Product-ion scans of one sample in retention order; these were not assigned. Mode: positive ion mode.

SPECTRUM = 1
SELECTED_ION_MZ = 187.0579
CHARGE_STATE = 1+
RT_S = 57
81.070,7
86.060,5
95.049,7
99.044,5
109.065,8
109.101,5
111.044,6
123.081,5
123.117,7
125.060,8
127.039,5
128.071,9
140.107,6
163.940,5
169.098,5
169.132,6
172.067,8
187.058,100

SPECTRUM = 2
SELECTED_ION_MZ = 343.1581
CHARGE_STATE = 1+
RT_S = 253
91.054,6
119.086,9
133.101,7
157.101,5
159.081,5
161.096,9
179.107,5
187.054,10
219.102,6
261.112,6
262.113,6
279.123,5
280.123,6
283.135,9
307.118,5
308.118,11
326.128,11
343.159,100

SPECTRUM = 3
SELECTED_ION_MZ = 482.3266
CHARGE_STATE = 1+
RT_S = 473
95.049,7
97.065,7
105.070,7
107.085,6
109.065,9
133.101,6
135.081,6
145.101,6
161.096,6
177.092,6
216.175,7
369.168,6
419.204,7
429.233,8
433.182,7
447.192,9
464.317,12
482.327,100

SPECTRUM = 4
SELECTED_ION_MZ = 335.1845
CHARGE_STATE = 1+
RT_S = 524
81.070,7
93.070,7
107.085,8
109.101,9
119.086,8
133.101,7
173.133,7
229.159,8
243.138,7
257.154,17
275.165,9
285.148,9
289.182,9
303.159,10
317.174,13
317.212,7
318.178,7
335.183,100

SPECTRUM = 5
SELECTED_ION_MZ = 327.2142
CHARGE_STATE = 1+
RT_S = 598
81.070,37
93.070,27
95.086,40
107.086,28
109.101,29
119.086,25
121.101,29
133.102,24
135.080,22
145.101,22
157.101,19
159.117,19
185.096,19
211.124,24
239.119,19
253.160,22
309.186,29
327.214,100

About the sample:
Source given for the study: Ocean Environmental Samples
MS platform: Q Exactive
Study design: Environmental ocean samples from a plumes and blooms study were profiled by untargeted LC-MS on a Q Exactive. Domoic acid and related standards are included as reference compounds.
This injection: method: Q Exactive LC-MS
Dataset: 220420 PlumesBlooms EnvMetabOrbi
Accession: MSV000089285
